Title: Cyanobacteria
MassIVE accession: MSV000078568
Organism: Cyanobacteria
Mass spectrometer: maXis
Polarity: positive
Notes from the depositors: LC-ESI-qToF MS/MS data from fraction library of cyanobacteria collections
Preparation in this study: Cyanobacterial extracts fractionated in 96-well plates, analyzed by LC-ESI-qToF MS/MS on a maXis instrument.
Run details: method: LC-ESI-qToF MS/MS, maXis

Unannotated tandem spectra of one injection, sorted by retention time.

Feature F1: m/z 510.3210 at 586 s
166.091;68
179.989;63
200.960;60
226.955;52
232.127;91
242.920;89
256.301;55
284.283;63
306.894;106
307.897;74
308.895;63
324.221;64
329.239;126
335.206;80
364.963;64
421.197;66
430.929;58
470.993;57
493.548;61
499.352;60
499.877;89
507.353;43
508.259;58
508.359;37
508.582;1000

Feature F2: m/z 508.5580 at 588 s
121.038;703
203.911;541
226.010;703
226.955;1000
256.299;459
273.130;608
297.225;757
306.896;541
324.024;486
347.802;554
350.304;500
382.833;514
390.386;473
397.238;473
413.270;568
434.423;527
438.931;662
442.870;594
447.028;486
491.362;473
493.535;527
505.316;473

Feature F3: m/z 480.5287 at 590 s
128.956;358
171.137;301
224.205;293
256.300;366
296.902;463
301.218;358
313.086;301
324.360;285
346.218;358
360.312;317
399.413;350
400.249;374
413.268;1000
445.782;374
447.065;309
465.363;285
478.489;325
478.533;716

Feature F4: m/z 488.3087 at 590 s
109.029;533
117.931;494
169.032;533
184.208;507
184.894;480
216.926;960
226.952;667
238.925;507
288.925;520
290.856;467
342.337;533
351.202;640
352.900;1000
353.915;494
354.900;453
358.269;587
362.923;587
405.919;654
413.251;453
415.153;494
429.331;574
448.851;600
459.880;613
477.347;613
478.337;733
484.213;507
485.342;800
485.861;520
486.348;574

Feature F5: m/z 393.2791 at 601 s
85.014;54
114.131;68
122.043;61
147.116;64
149.023;1000
150.026;130
158.961;157
166.892;52
167.032;57
185.130;81
311.115;67
337.392;71
355.722;68
390.255;74
391.244;76
391.294;68

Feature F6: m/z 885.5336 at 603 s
94.106;33
158.965;70
226.955;134
301.149;42
328.221;33
403.233;40
408.880;33
411.298;39
413.267;444
414.269;188
415.270;71
430.908;44
462.090;33
493.887;35
494.418;33
494.566;541
495.299;1000
495.568;190
496.193;47
496.303;421
496.542;64
497.314;35
497.587;33
498.909;48
500.353;34
508.564;33
513.317;64
518.780;39
550.459;37
551.346;33
613.114;42
639.802;34
780.790;46
816.860;37
826.679;40
882.576;36

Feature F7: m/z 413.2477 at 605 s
109.102;631
161.132;426
186.017;383
209.188;333
267.268;255
272.167;319
283.686;255
301.142;504
302.141;298
338.347;433
371.169;681
372.173;489
373.187;319
394.379;248
406.690;248
410.475;1000
411.475;433

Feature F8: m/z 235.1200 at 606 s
121.036;633
135.050;1000
136.108;583
149.930;683
152.947;700
153.050;700
163.133;767
193.080;700
197.016;733
210.895;650
233.198;650

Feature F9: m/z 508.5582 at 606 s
168.094;672
184.896;702
226.954;672
256.304;791
258.820;627
263.112;672
264.175;523
271.327;657
278.218;567
284.326;597
305.927;582
360.325;627
371.168;478
372.161;1000
413.255;552
442.348;567
443.311;552
447.334;567
453.785;672
470.789;627
484.179;672
506.389;896
506.566;896

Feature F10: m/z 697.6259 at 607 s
168.182;105
226.949;217
278.982;74
288.915;93
298.915;108
305.172;76
311.294;169
359.440;86
360.218;76
360.323;1000
361.159;97
361.204;80
361.325;319
362.921;72
363.299;91
413.267;103
424.879;51
430.915;95
468.856;105
562.855;78
566.904;76
629.010;82
664.945;165
679.524;76
694.427;76

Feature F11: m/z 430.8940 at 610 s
83.004;37
90.974;38
109.102;128
127.114;48
151.043;47
158.965;98
184.893;30
213.002;47
225.800;43
226.788;41
226.952;1000
227.274;38
227.912;37
227.952;61
228.954;36
252.882;46
260.164;32
289.111;36
294.930;41
311.297;63
316.162;41
320.858;52
362.925;29
363.868;35
373.294;33
393.285;36
393.365;37
395.082;53
397.075;40
415.323;34
428.292;35
428.346;32
429.232;35
429.314;134

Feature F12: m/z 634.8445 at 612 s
90.980;90
131.068;94
158.966;239
226.952;1000
247.213;102
252.874;175
258.958;86
267.082;76
294.937;239
295.128;80
297.327;88
320.864;75
342.107;76
362.929;927
363.934;75
364.930;90
366.148;86
366.344;102
382.074;86
430.911;549
431.912;90
482.765;88
496.291;80
498.900;237
499.835;78
500.718;80
506.398;102
533.001;78
536.563;76
558.573;88
566.886;184
570.350;102
598.891;90
631.444;100
632.445;198
632.924;96

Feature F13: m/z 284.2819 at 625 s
95.871;736
192.853;831
202.855;755
212.775;943
213.028;887
217.117;1000
217.786;887
220.003;849
238.301;868
238.830;849
243.876;755
247.723;755
254.170;698
265.250;717
266.287;585

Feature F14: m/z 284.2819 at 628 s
106.061;685
128.105;759
155.007;815
161.837;648
162.139;889
174.936;981
203.110;796
213.926;870
216.097;815
218.886;851
218.915;759
220.810;704
220.927;722
222.778;741
225.107;889
230.076;667
232.755;741
243.137;722
243.882;722
252.922;704
252.947;796
259.288;815
266.286;722
268.270;926
269.301;648
279.198;1000

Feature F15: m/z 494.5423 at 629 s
110.049;34
158.087;31
158.965;49
188.910;32
213.123;32
226.952;186
242.211;54
242.284;44
250.922;36
270.089;39
270.242;374
270.315;88
271.248;156
271.314;58
272.245;37
279.967;32
292.961;32
298.273;54
312.329;48
318.817;30
326.298;31
363.238;46
422.239;31
425.127;30
436.513;33
447.006;36
457.225;30
463.275;33
471.795;40
472.427;35
481.463;32
489.809;32
491.975;33
492.402;1000
492.469;50
492.548;117

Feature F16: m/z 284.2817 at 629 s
242.163;692
282.102;673
282.283;1000

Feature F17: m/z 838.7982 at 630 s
158.956;80
174.026;116
175.953;88
193.083;86
226.951;1000
226.998;147
243.149;73
294.862;76
306.122;76
357.195;88
362.932;147
363.925;80
364.921;71
430.914;169
485.235;78
494.563;127
498.896;86
499.897;82
506.909;73
508.568;92
515.747;92
554.885;80
565.530;96
566.894;273
567.918;78
609.193;78
634.870;139
635.927;78
639.419;102
669.476;92
702.861;290
704.850;114
751.638;78
756.530;78
770.844;135
771.829;78

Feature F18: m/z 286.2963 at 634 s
115.026;61
118.969;56
143.108;50
144.986;41
153.122;51
158.962;48
185.082;61
187.840;58
194.793;41
202.796;48
215.180;67
217.117;51
220.943;51
221.224;52
229.949;52
230.874;48
238.084;58
240.223;56
243.140;60
243.886;41
252.846;46
253.190;37
258.255;54
263.883;37
264.888;45
265.316;43
266.287;41
268.301;43
268.330;46
269.300;67
282.715;48
284.159;53
284.295;1000

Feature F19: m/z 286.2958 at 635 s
107.084;53
119.084;50
148.001;57
157.987;47
158.962;112
160.193;47
179.997;66
184.203;54
186.079;50
190.094;49
215.887;47
218.918;55
220.946;49
223.033;60
226.951;201
228.951;53
237.924;44
243.890;60
244.004;49
246.116;65
256.024;50
264.904;49
265.877;48
269.303;55
273.215;48
280.704;67
283.287;66
284.295;1000

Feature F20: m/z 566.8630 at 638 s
158.964;207
162.941;58
188.985;75
198.954;52
226.951;660
227.955;127
228.957;62
279.199;51
282.286;54
284.296;54
288.932;60
294.940;407
305.158;51
325.286;67
362.929;1000
363.931;60
364.934;92
401.940;69
429.286;63
430.913;513
430.979;54
431.917;65
432.890;56
438.377;54
448.329;64
497.300;60
498.894;67
501.427;76
523.570;80
526.429;69
532.878;80
533.346;64
534.344;56
542.889;54
562.828;67
563.588;68

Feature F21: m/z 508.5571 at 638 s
158.962;483
163.144;393
184.890;427
214.025;517
216.906;539
226.952;483
227.953;416
252.879;618
256.273;663
270.321;393
284.316;494
302.858;528
306.897;494
308.907;438
336.333;461
344.115;393
362.928;438
371.164;1000
372.161;438
377.219;494
399.263;472
439.155;921
441.294;404
442.876;517
443.308;404
452.807;450
456.839;483
456.997;427
482.814;618
505.428;393
506.252;427
506.422;427
506.544;888
506.579;438

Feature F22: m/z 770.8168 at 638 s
158.962;146
226.952;1000
228.960;71
252.049;84
283.971;88
294.938;154
301.215;82
338.911;68
353.201;66
356.917;68
362.848;79
363.917;98
369.157;75
405.234;71
418.180;68
424.381;98
430.914;273
433.043;68
434.839;71
464.824;73
498.895;230
507.273;70
513.811;79
524.659;70
538.775;75
566.882;157
573.134;68
575.037;84
634.885;118
636.912;84
686.312;71
701.394;68
702.875;112
767.469;68
768.510;114
770.819;68

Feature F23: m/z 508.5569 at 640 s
158.964;492
180.037;584
183.871;708
226.952;846
256.259;554
256.301;554
257.305;738
260.912;646
283.173;554
305.798;631
306.896;492
308.885;769
312.323;600
334.121;662
334.733;569
352.147;1000
371.160;954
430.933;538
439.144;492
442.302;569
447.171;554
451.368;538
465.403;831
468.788;616
500.371;677
506.525;477
506.570;662

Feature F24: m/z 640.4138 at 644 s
155.846;208
158.964;227
173.151;199
226.950;1000
227.947;245
233.877;250
257.229;167
265.958;167
283.270;264
286.863;171
295.040;208
301.212;245
341.176;241
352.805;190
371.158;287
371.222;227
429.279;264
430.921;181
434.834;167
448.873;204
487.335;190
498.904;222
507.121;199
573.120;171
596.422;218
611.432;185
619.410;245
637.686;176
637.974;255
638.467;185
638.612;278
638.672;176

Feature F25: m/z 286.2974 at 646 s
136.985;448
220.936;1000
261.897;573
268.300;458
284.165;386
284.292;782
284.329;532

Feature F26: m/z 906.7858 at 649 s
90.988;93
158.963;120
226.951;1000
242.935;91
292.972;68
294.935;137
362.925;204
363.942;77
367.171;66
395.343;80
422.878;68
430.910;211
450.079;79
477.237;80
494.577;164
497.721;64
498.904;114
499.912;73
573.829;75
590.806;68
626.273;88
634.875;188
640.054;79
702.859;114
739.775;62
770.855;137
770.923;79
772.859;62
785.530;73
804.852;82
835.043;75
838.834;120
842.981;77
901.617;68
902.597;66
902.681;80

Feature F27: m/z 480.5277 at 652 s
107.963;1000
159.074;807
162.984;645
216.920;613
226.950;774
232.130;726
235.132;581
240.269;742
243.295;807
255.291;581
256.304;613
257.126;710
271.334;742
282.320;791
310.336;791
322.899;581
343.141;839
347.312;807
362.803;742
365.145;645
367.312;678
369.849;581
384.771;661
399.016;661
419.104;726
431.325;629
437.389;581
447.070;984
447.272;742
450.248;726
477.289;693
477.380;807
478.280;791
478.489;661
478.528;693

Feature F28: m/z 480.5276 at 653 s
109.845;549
171.948;363
203.170;363
209.044;431
221.144;392
226.949;1000
228.268;588
242.297;569
271.324;500
289.880;363
310.350;500
320.722;500
320.850;412
342.809;412
343.126;373
350.997;471
365.815;461
370.140;373
379.282;549
410.125;373
413.226;363
413.274;490
435.149;431
436.366;461
441.297;824
445.791;569
450.489;363
453.039;441
453.217;412
455.971;490
469.357;382
476.181;451
478.390;382
478.577;667
479.004;559

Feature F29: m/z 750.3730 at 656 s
158.965;27
226.954;47
298.922;29
320.865;51
321.873;21
379.925;21
434.144;26
494.558;36
495.584;35
571.323;23
631.418;26
653.316;25
679.762;22
693.345;73
694.353;24
695.347;34
696.337;31
709.379;1000
710.383;425
711.377;394
712.376;267
712.482;22
713.380;49
714.791;24
747.849;55
748.507;21

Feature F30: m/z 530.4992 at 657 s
146.981;75
158.976;80
184.889;73
191.064;69
226.951;1000
244.286;69
244.971;87
259.919;68
261.134;73
272.219;96
274.793;94
280.216;76
285.280;73
295.155;101
327.903;68
350.341;76
361.794;69
362.929;174
399.369;66
420.882;76
457.323;73
469.805;80
473.002;85
483.189;76
487.965;69
496.828;89
498.897;80
526.838;92
527.437;71
527.577;87
528.306;78
528.549;204

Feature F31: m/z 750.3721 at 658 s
226.949;53
362.934;32
430.914;26
693.347;27
709.378;1000
710.380;474
711.376;638
711.505;21
712.378;212
713.379;36
746.835;28

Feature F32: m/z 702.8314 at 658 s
81.883;70
158.961;466
184.899;68
226.950;945
228.956;91
236.127;78
284.261;110
289.091;99
290.096;72
291.229;95
294.941;76
345.155;112
362.926;428
363.928;80
422.830;85
429.004;68
430.913;1000
431.917;131
432.913;114
439.137;83
470.196;72
498.899;350
498.958;104
500.929;76
501.941;81
544.269;76
566.885;258
636.878;74
669.160;80
669.450;70
670.958;80
698.984;178
699.474;100
699.747;99
699.984;83
700.502;72

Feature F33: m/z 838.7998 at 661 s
80.000;63
107.885;99
158.963;214
226.951;1000
227.948;69
228.960;66
256.970;64
281.000;78
294.941;72
320.853;69
336.920;67
346.782;76
358.961;60
362.926;397
364.928;112
404.911;84
420.881;69
421.328;69
430.911;459
431.915;78
437.144;66
480.534;73
494.557;69
498.901;135
566.889;630
634.878;226
635.801;63
635.880;101
702.859;381
703.880;156
705.019;69
706.944;63
732.846;63
766.542;78
770.850;326
771.845;96

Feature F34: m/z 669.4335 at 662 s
109.104;233
158.963;705
159.969;204
226.952;1000
228.951;295
236.129;227
243.174;204
251.184;227
294.938;437
301.723;318
311.294;227
339.344;290
362.928;716
388.858;267
430.916;767
431.934;204
432.915;432
463.988;261
480.923;204
499.909;256
532.984;239
603.509;227
634.882;182
664.764;199
665.483;233
666.466;204
666.521;182
666.694;193
666.837;188
666.890;210
666.998;506
667.499;239

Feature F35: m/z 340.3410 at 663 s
66.934;540
226.120;487
226.219;500
239.098;676
242.201;798
262.919;595
299.308;635
301.205;716
338.340;1000

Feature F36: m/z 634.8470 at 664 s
90.974;60
135.056;70
158.964;262
160.808;71
162.012;68
216.926;58
226.252;61
226.827;71
226.869;65
226.951;1000
277.173;58
294.935;144
317.107;61
321.007;68
328.877;79
362.926;513
363.929;61
407.155;66
430.813;70
430.914;699
431.909;76
445.833;70
482.533;57
498.836;73
498.899;176
566.918;57
569.285;58
571.428;68
573.853;57
575.112;61
598.380;58
598.906;58
631.263;57
631.434;117
631.563;61
632.929;66

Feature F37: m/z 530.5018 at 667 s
156.993;55
158.962;216
223.146;68
226.952;1000
227.957;66
228.953;111
243.251;57
268.137;61
277.061;68
284.292;71
295.323;57
312.324;57
313.331;112
318.164;55
340.363;62
341.364;57
342.363;66
362.926;209
374.033;72
377.690;55
387.398;55
397.110;61
398.245;65
430.917;61
460.944;91
495.826;57
498.903;176
516.168;64
524.074;55
527.505;58
527.557;96
528.073;75
528.311;71
528.548;217

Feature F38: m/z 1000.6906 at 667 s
90.976;103
146.119;101
200.960;103
226.951;321
242.926;89
294.940;99
362.922;268
386.017;75
388.843;170
390.845;89
423.782;87
430.911;140
447.901;85
455.100;83
457.855;87
494.563;1000
495.567;582
496.567;174
510.356;81
523.614;75
524.825;87
525.821;83
570.767;85
573.919;101
583.889;89
592.810;77
642.473;81
687.730;75
702.912;89
728.787;148
796.783;142
864.751;97
900.195;95
932.749;99
955.247;79
956.774;91

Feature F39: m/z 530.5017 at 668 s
158.963;550
190.908;182
226.950;1000
269.299;172
284.851;172
293.303;182
294.945;244
299.322;282
312.323;450
337.945;230
341.371;187
362.391;177
422.903;215
430.942;297
461.313;172
515.429;191
526.562;187
527.339;373
527.453;187
527.541;311
528.432;182
528.535;129

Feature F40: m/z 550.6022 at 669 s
226.949;86
230.170;50
254.288;54
254.898;50
262.175;45
284.297;50
285.315;48
294.938;55
298.926;48
325.129;60
363.168;49
364.109;72
385.147;49
441.218;209
475.304;46
481.240;44
481.286;48
482.815;55
484.544;46
492.556;61
496.808;66
497.279;1000
498.287;130
500.305;55
501.098;51
508.544;117
509.543;73
525.430;44
547.439;95
547.593;45
548.357;45
548.430;51
548.467;76
548.506;54
548.865;65
550.595;182
